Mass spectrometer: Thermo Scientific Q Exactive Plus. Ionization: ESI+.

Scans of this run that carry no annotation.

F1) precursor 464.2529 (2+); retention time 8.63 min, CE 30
'68.5179' '96'; '73.0288' '200'; '80.0547' '125'; '87.0441' '558'; '89.0597' '674'; '102.0675' '77'; '103.0388' '999'; '103.0755' '123'; '131.0703' '86'; '133.0859' '391'; '147.0651' '93'; '177.1124' '144'; '184.1022' '72'; '228.1278' '63'

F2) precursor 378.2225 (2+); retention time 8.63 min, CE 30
'59.0497' '166'; '73.0288' '999'; '87.0441' '216'; '89.0597' '614'; '103.0388' '262'; '103.0753' '93'; '117.0544' '89'; '131.0698' '67'; '133.0856' '340'; '175.0964' '53'; '177.1121' '117'; '221.1385' '58'; '347.1983' '205'; '347.7011' '72'

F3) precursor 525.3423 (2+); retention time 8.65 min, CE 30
'73.0288' '68'; '87.0440' '306'; '89.0596' '999'; '103.0388' '110'; '131.0702' '55'; '133.0857' '647'; '177.1119' '199'; '221.1380' '74'; '516.8297' '185'; '517.3306' '77'; '525.3428' '107'; '987.5932' '80'; '1004.6177' '229'; '1005.6243' '92'

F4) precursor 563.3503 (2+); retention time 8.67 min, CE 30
'87.0441' '999'; '89.0597' '831'; '102.0675' '59'; '113.0596' '80'; '131.0701' '115'; '133.0857' '463'; '177.1119' '145'; '228.6441' '105'; '250.6561' '76'; '272.6692' '63'; '536.8270' '96'; '545.8303' '118'; '546.3328' '56'; '563.3512' '113'

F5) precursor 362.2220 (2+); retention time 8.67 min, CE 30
'68.2327' '56'; '73.0287' '256'; '80.0546' '172'; '87.0440' '96'; '89.0596' '999'; '90.0629' '44'; '102.0673' '130'; '124.0799' '60'; '133.0856' '510'; '146.0934' '45'; '155.0988' '73'; '177.1119' '227'; '199.1249' '83'; '221.1383' '72'

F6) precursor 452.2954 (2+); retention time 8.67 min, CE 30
'73.0288' '287'; '80.0546' '264'; '87.0441' '185'; '89.0597' '999'; '102.0675' '167'; '124.0802' '114'; '133.0857' '586'; '177.1119' '244'; '199.1251' '127'; '207.6369' '92'; '221.1387' '229'; '229.6522' '92'; '243.1513' '125'; '406.2471' '125'

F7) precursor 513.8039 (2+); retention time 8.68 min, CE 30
'87.0439' '186'; '89.0596' '999'; '99.5598' '134'; '133.0858' '494'; '177.1120' '268'; '188.1029' '108'; '210.1160' '131'; '505.2936' '231'; '505.7951' '98'; '701.3912' '128'; '745.4176' '107'; '789.4401' '146'; '833.4690' '122'; '877.4953' '128'

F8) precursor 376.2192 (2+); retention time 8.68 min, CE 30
'58.0418' '73'; '68.0961' '90'; '73.0287' '693'; '80.0546' '172'; '87.0440' '132'; '89.0596' '999'; '97.4258' '59'; '102.0674' '131'; '124.0805' '84'; '133.0857' '532'; '155.0986' '87'; '177.1117' '241'; '199.1247' '122'; '221.1382' '72'

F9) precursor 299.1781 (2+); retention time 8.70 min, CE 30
'56.0499' '151'; '68.1305' '415'; '84.0444' '999'; '97.4248' '334'; '110.0711' '350'; '116.0704' '382'; '130.0496' '260'; '156.0765' '146'; '253.1720' '279'; '267.1697' '388'; '276.1748' '385'; '404.2906' '209'; '422.3033' '183'; '450.2958' '134'

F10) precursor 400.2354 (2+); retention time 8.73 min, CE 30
'59.0496' '185'; '68.1098' '108'; '73.0287' '999'; '87.0440' '417'; '89.0596' '527'; '103.0388' '347'; '103.0751' '118'; '109.0571' '91'; '131.0700' '65'; '133.0856' '254'; '177.1120' '106'; '360.2069' '121'; '382.7165' '219'; '383.2184' '88'

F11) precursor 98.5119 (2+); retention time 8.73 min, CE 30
'55.0546' '130'; '57.9354' '114'; '68.1422' '100'; '68.1462' '290'; '70.0656' '73'; '71.0494' '74'; '72.9374' '115'; '79.0543' '266'; '81.0700' '999'; '87.0038' '171'; '97.0095' '70'; '113.9637' '97'; '116.9945' '77'; '131.9740' '79'

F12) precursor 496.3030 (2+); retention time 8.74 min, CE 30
'73.0287' '134'; '80.0548' '90'; '87.0440' '435'; '89.0596' '999'; '102.0673' '82'; '103.0388' '991'; '103.0752' '93'; '131.0701' '112'; '133.0857' '631'; '147.0651' '87'; '177.1118' '199'; '221.1381' '130'; '243.1520' '83'; '487.7896' '143'

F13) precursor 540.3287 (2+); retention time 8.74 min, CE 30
'80.0546' '82'; '87.0440' '492'; '89.0596' '999'; '102.0674' '72'; '103.0388' '680'; '131.0699' '88'; '133.0857' '600'; '147.0648' '98'; '177.1118' '188'; '221.1378' '117'; '251.6647' '76'; '522.8105' '152'; '531.8187' '97'; '540.3295' '91'

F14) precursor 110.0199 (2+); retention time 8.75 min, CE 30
'51.9032' '183'; '51.9971' '183'; '54.0780' '165'; '68.3253' '999'; '72.5153' '174'; '97.4236' '537'; '101.4605' '186'; '132.0829' '179'; '132.5327' '177'; '153.0255' '180'; '165.2095' '178'; '172.2994' '206'

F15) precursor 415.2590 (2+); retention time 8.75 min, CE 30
'73.0288' '979'; '80.0546' '105'; '87.0440' '123'; '89.0597' '999'; '97.4247' '76'; '102.0676' '71'; '124.0806' '69'; '133.0858' '563'; '177.1119' '198'; '221.1383' '123'; '283.0597' '104'; '384.2355' '366'; '384.7364' '123'; '392.7473' '118'

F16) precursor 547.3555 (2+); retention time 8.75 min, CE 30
'87.0441' '343'; '89.0597' '999'; '97.4239' '42'; '103.0389' '131'; '131.0702' '64'; '133.0858' '571'; '177.1122' '198'; '221.1376' '72'; '538.8432' '161'; '539.3425' '52'; '547.3621' '86'; '1031.6178' '62'; '1048.6487' '161'; '1049.6490' '60'

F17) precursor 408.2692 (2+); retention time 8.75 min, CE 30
'59.0497' '702'; '73.0289' '299'; '73.0649' '71'; '80.0545' '95'; '87.0438' '156'; '89.0597' '999'; '103.0752' '579'; '133.0859' '583'; '147.1010' '253'; '177.1115' '149'; '214.6461' '93'; '221.1382' '128'; '236.6592' '71'; '399.7550' '273'

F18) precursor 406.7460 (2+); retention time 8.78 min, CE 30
'68.1979' '75'; '73.0288' '999'; '80.0546' '76'; '87.0441' '113'; '89.0597' '855'; '102.0674' '59'; '133.0858' '453'; '155.0996' '43'; '177.1121' '221'; '199.1253' '111'; '205.1068' '43'; '221.1382' '137'; '243.1513' '52'; '384.2354' '105'

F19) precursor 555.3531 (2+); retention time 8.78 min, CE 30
'80.0546' '79'; '87.0441' '181'; '89.0597' '999'; '102.0673' '83'; '133.0858' '601'; '177.1120' '224'; '199.1250' '58'; '221.1385' '130'; '229.6518' '73'; '243.1514' '58'; '251.6649' '72'; '516.3134' '69'; '524.8270' '126'; '546.8391' '94'

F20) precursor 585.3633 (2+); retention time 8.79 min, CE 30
'87.0441' '999'; '89.0597' '672'; '102.0674' '69'; '113.0595' '68'; '131.0704' '87'; '133.0858' '456'; '175.0964' '59'; '177.1119' '198'; '221.1385' '74'; '228.6438' '75'; '558.8386' '88'; '567.8450' '113'; '568.3456' '63'; '585.3646' '107'

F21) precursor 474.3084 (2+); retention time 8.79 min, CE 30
'73.0287' '201'; '80.0548' '155'; '87.0441' '185'; '89.0597' '999'; '102.0675' '147'; '124.0802' '102'; '133.0857' '655'; '177.1121' '229'; '193.0494' '467'; '199.1251' '98'; '207.6386' '91'; '221.1380' '175'; '237.0756' '996'; '243.1512' '131'

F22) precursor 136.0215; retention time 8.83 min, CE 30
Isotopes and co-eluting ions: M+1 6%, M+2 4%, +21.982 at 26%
'55.4802' '141'; '68.0766' '377'; '68.0805' '808'; '97.4270' '521'; '118.5692' '168'; '136.0214' '999'

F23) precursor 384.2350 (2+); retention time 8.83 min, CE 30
'58.0419' '57'; '68.1119' '44'; '73.0287' '300'; '73.0652' '33'; '80.0546' '152'; '87.0441' '112'; '89.0597' '999'; '102.0674' '120'; '124.0806' '76'; '133.0857' '552'; '155.0988' '92'; '177.1119' '239'; '199.1252' '97'; '221.1383' '71'

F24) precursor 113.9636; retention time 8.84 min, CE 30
'51.4467' '131'; '61.7342' '129'; '68.0991' '999'; '82.1387' '130'; '85.7754' '126'; '92.7883' '130'; '97.4221' '400'; '97.4285' '228'

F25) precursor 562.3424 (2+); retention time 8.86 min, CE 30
'87.0440' '452'; '89.0597' '999'; '103.0388' '641'; '131.0702' '138'; '133.0858' '672'; '147.0652' '120'; '177.1121' '255'; '221.1384' '116'; '229.6516' '116'; '531.8185' '84'; '544.8243' '181'; '545.3224' '99'; '553.8322' '119'; '562.3447' '125'

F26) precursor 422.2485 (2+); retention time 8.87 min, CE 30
'59.0497' '177'; '73.0288' '999'; '87.0441' '420'; '89.0597' '690'; '103.0388' '347'; '103.0753' '189'; '131.0701' '80'; '133.0857' '395'; '147.0651' '63'; '177.1117' '103'; '382.2198' '127'; '391.2265' '67'; '404.7300' '256'; '405.2335' '87'

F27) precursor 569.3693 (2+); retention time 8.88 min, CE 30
'87.0441' '254'; '89.0597' '999'; '103.0388' '82'; '117.0908' '45'; '131.0703' '62'; '133.0857' '689'; '177.1119' '245'; '221.1385' '115'; '560.8586' '132'; '561.3568' '56'; '569.3708' '156'; '1075.6521' '56'; '1092.6714' '173'; '1093.6814' '56'

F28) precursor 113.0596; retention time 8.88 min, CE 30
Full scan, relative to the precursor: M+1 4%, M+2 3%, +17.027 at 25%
'61.5285' '105'; '62.1208' '124'; '71.2472' '112'; '80.0810' '114'; '97.4242' '999'; '104.9263' '103'

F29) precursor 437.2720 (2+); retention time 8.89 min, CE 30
'73.0288' '999'; '80.0546' '98'; '87.0440' '138'; '89.0597' '931'; '102.0675' '89'; '133.0856' '475'; '177.1121' '210'; '199.1251' '60'; '221.1384' '114'; '243.1515' '68'; '406.2480' '240'; '406.7497' '86'; '414.7644' '111'; '415.2619' '79'

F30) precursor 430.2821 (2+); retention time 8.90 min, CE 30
'68.0610' '319'; '73.0287' '406'; '76.0395' '84'; '87.0441' '207'; '89.0596' '999'; '97.4240' '165'; '103.0751' '579'; '133.0858' '503'; '147.1016' '227'; '177.1122' '171'; '221.1374' '106'; '337.2516' '140'; '412.2872' '251'; '421.7684' '217'

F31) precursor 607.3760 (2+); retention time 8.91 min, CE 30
'87.0441' '999'; '89.0597' '771'; '97.4243' '107'; '113.0598' '77'; '131.0705' '124'; '133.0858' '529'; '157.0857' '63'; '177.1120' '189'; '228.6439' '94'; '229.6519' '68'; '250.6572' '95'; '580.8483' '111'; '589.8605' '67'; '607.3777' '213'

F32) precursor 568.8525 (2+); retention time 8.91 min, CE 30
'80.0547' '64'; '87.0440' '278'; '89.0597' '999'; '102.0675' '76'; '103.0388' '103'; '117.0908' '46'; '124.0805' '43'; '131.0702' '56'; '133.0857' '673'; '177.1120' '254'; '199.1250' '80'; '221.1383' '152'; '243.1513' '59'; '560.8542' '50'

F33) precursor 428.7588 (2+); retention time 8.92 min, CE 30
'67.9907' '64'; '73.0288' '999'; '80.0547' '104'; '87.0441' '119'; '89.0597' '904'; '97.4257' '53'; '101.0596' '60'; '102.0674' '47'; '133.0857' '495'; '177.1119' '214'; '199.1248' '96'; '221.1382' '131'; '243.1508' '52'; '406.2484' '81'

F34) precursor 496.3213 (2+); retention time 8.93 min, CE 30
'73.0288' '263'; '80.0546' '192'; '87.0441' '232'; '89.0596' '999'; '102.0673' '209'; '124.0806' '100'; '133.0857' '610'; '177.1118' '263'; '184.0732' '265'; '199.1249' '135'; '207.6382' '124'; '221.1382' '266'; '243.1524' '122'; '251.6645' '112'

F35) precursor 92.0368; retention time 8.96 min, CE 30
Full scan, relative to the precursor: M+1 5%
'52.0189' '591'; '52.6997' '286'; '52.8811' '318'; '56.7860' '294'; '64.6819' '272'; '68.3372' '999'; '89.0021' '417'

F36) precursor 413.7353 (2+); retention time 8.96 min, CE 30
'59.0497' '121'; '73.0288' '999'; '80.0547' '52'; '87.0441' '363'; '89.0597' '804'; '97.4260' '44'; '102.0675' '42'; '103.0389' '200'; '103.0754' '47'; '117.0544' '46'; '131.0701' '77'; '133.0858' '428'; '177.1123' '175'; '221.1376' '85'

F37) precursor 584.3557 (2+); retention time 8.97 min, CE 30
'87.0441' '513'; '89.0597' '999'; '103.0389' '699'; '131.0703' '106'; '133.0858' '624'; '147.0651' '142'; '177.1120' '233'; '221.1384' '116'; '229.6515' '101'; '243.1523' '75'; '251.6651' '94'; '566.8403' '184'; '567.3389' '99'; '584.3571' '227'

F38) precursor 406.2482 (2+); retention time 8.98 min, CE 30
'58.0419' '72'; '68.0710' '36'; '73.0288' '302'; '80.0546' '164'; '87.0441' '131'; '89.0597' '999'; '90.0631' '41'; '102.0674' '133'; '124.0805' '66'; '133.0857' '567'; '155.0987' '88'; '177.1119' '257'; '199.1248' '107'; '221.1382' '109'

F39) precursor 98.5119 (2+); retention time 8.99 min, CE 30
'55.0549' '162'; '57.9353' '171'; '68.3150' '365'; '70.0656' '98'; '71.0496' '100'; '72.9375' '132'; '79.0545' '322'; '81.0700' '999'; '87.0039' '112'; '113.9637' '142'; '131.9748' '86'; '139.3766' '81'; '147.5948' '68'; '178.0787' '76'

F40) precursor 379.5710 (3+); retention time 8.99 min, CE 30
'80.0547' '194'; '87.0441' '147'; '89.0597' '999'; '102.0675' '185'; '124.0808' '118'; '131.0702' '38'; '133.0858' '709'; '146.0937' '54'; '155.0990' '104'; '164.1041' '40'; '177.1120' '372'; '199.1252' '151'; '221.1383' '161'; '283.1752' '55'

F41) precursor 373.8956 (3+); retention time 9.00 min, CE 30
'80.0546' '315'; '87.0441' '121'; '89.0597' '999'; '90.0630' '39'; '102.0674' '234'; '124.0806' '138'; '133.0858' '723'; '146.0935' '61'; '155.0990' '84'; '164.1044' '44'; '177.1118' '271'; '199.1247' '63'; '221.1384' '83'; '283.1754' '55'

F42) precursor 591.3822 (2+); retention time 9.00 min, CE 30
'87.0441' '244'; '89.0596' '999'; '102.0673' '57'; '103.0388' '95'; '131.0702' '75'; '133.0857' '687'; '177.1118' '270'; '199.1250' '74'; '221.1383' '143'; '243.1511' '45'; '582.8701' '115'; '583.3702' '46'; '591.3907' '113'; '1136.7002' '119'

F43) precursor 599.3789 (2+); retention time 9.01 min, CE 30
'87.0440' '202'; '89.0596' '999'; '102.0675' '81'; '133.0857' '692'; '177.1120' '284'; '221.1383' '149'; '229.6514' '98'; '243.1512' '73'; '251.6650' '87'; '273.6777' '52'; '568.8535' '93'; '590.8664' '189'; '591.3685' '84'; '599.3806' '130'

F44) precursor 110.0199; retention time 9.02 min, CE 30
'50.9499' '758'; '60.9011' '796'; '61.8414' '912'; '64.8056' '951'; '70.5631' '994'; '73.2746' '731'; '89.4691' '781'; '97.4251' '999'

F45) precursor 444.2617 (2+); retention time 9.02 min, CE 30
'68.2238' '69'; '73.0288' '999'; '87.0441' '514'; '89.0596' '715'; '103.0388' '380'; '103.0751' '218'; '129.0547' '57'; '131.0705' '95'; '133.0858' '396'; '177.1118' '132'; '221.1381' '78'; '426.7430' '221'; '427.2441' '95'; '444.2620' '67'

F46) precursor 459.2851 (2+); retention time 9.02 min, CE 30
'73.0288' '999'; '73.0654' '58'; '80.0546' '96'; '87.0439' '140'; '89.0597' '880'; '102.0676' '91'; '133.0857' '524'; '177.1122' '212'; '221.1389' '93'; '243.1509' '59'; '428.2614' '187'; '428.7623' '77'; '436.7757' '112'; '437.2753' '54'

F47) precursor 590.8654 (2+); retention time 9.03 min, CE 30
'87.0441' '254'; '89.0597' '999'; '102.0675' '75'; '103.0388' '82'; '117.0910' '48'; '131.0700' '54'; '133.0857' '713'; '155.0989' '51'; '177.1120' '257'; '199.1250' '71'; '221.1384' '173'; '229.6518' '64'; '243.1515' '71'; '283.1755' '44'

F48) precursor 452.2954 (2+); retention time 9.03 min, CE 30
'68.0449' '276'; '73.0289' '305'; '80.0547' '92'; '87.0440' '178'; '89.0597' '999'; '97.4224' '123'; '103.0752' '674'; '133.0857' '495'; '147.1014' '186'; '177.1118' '168'; '214.6461' '85'; '221.1378' '108'; '236.6596' '78'; '443.7809' '196'

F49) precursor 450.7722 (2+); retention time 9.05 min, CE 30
'73.0288' '999'; '73.0652' '46'; '80.0545' '64'; '87.0441' '150'; '89.0597' '847'; '102.0674' '65'; '110.0712' '61'; '133.0858' '496'; '177.1119' '225'; '199.1254' '93'; '205.1072' '44'; '221.1382' '165'; '243.1514' '48'; '428.2607' '78'

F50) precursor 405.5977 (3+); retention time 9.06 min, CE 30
'87.0442' '182'; '89.0598' '999'; '102.0674' '166'; '124.0806' '112'; '131.0700' '51'; '133.0859' '729'; '146.0940' '56'; '155.0989' '80'; '177.1121' '276'; '199.1255' '146'; '221.1384' '200'; '243.1517' '86'; '265.1645' '73'; '283.1758' '48'

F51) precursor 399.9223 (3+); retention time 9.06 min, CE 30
'87.0441' '160'; '89.0597' '999'; '102.0675' '149'; '124.0805' '107'; '129.0546' '59'; '133.0858' '746'; '146.0939' '64'; '155.0988' '135'; '177.1119' '403'; '199.1252' '180'; '221.1383' '305'; '243.1516' '63'; '265.1636' '58'; '283.1752' '66'

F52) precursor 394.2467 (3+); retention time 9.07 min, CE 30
'87.0442' '169'; '89.0597' '999'; '102.0674' '205'; '124.0805' '97'; '131.0701' '43'; '133.0858' '714'; '134.0892' '39'; '146.0935' '67'; '155.0989' '116'; '177.1121' '368'; '199.1252' '143'; '221.1384' '167'; '243.1515' '49'; '283.1757' '52'

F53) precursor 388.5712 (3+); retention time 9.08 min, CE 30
'87.0440' '168'; '89.0597' '999'; '90.0629' '36'; '102.0674' '234'; '124.0805' '147'; '133.0857' '772'; '134.0894' '37'; '146.0938' '76'; '155.0990' '140'; '164.1043' '49'; '177.1119' '379'; '199.1248' '89'; '221.1384' '90'; '283.1747' '63'

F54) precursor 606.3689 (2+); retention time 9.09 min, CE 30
'87.0440' '539'; '89.0597' '999'; '103.0388' '697'; '131.0700' '130'; '133.0857' '682'; '147.0650' '124'; '177.1119' '226'; '221.1384' '137'; '229.6516' '103'; '251.6646' '88'; '588.8502' '175'; '589.3510' '100'; '597.8568' '147'; '606.3699' '299'

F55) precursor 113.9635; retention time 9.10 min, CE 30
'51.9600' '116'; '68.0577' '999'; '92.1702' '120'; '97.4215' '251'; '97.4281' '370'

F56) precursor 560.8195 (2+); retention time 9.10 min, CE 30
'80.0546' '62'; '87.0441' '562'; '89.0597' '984'; '102.0676' '61'; '103.0388' '999'; '103.0752' '75'; '131.0702' '138'; '133.0858' '671'; '147.0648' '115'; '177.1120' '271'; '191.0905' '59'; '221.1387' '98'; '235.1163' '72'; '236.6414' '66'

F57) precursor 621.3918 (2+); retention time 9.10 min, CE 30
'87.0440' '227'; '89.0597' '999'; '102.0675' '97'; '133.0857' '765'; '177.1121' '257'; '199.1255' '58'; '221.1382' '109'; '229.6513' '84'; '251.6645' '58'; '273.6786' '58'; '590.8655' '127'; '591.3660' '57'; '612.8794' '151'; '613.3807' '65'

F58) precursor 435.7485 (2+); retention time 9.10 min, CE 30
'73.0288' '999'; '80.0547' '59'; '87.0440' '261'; '89.0597' '776'; '102.0675' '56'; '103.0389' '309'; '103.0753' '58'; '117.0546' '40'; '131.0703' '55'; '133.0858' '397'; '177.1118' '179'; '199.1253' '50'; '221.1383' '99'; '413.2373' '47'

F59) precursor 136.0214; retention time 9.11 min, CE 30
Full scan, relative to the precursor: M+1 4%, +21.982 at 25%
'68.0240' '999'; '108.9680' '121'; '108.9841' '120'; '136.0209' '743'

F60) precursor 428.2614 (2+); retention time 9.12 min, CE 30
'73.0288' '353'; '73.0651' '48'; '80.0547' '170'; '87.0441' '223'; '89.0597' '999'; '102.0675' '102'; '107.0701' '44'; '124.0804' '61'; '133.0857' '626'; '155.0991' '63'; '177.1119' '286'; '199.1252' '130'; '221.1383' '136'; '243.1509' '45'
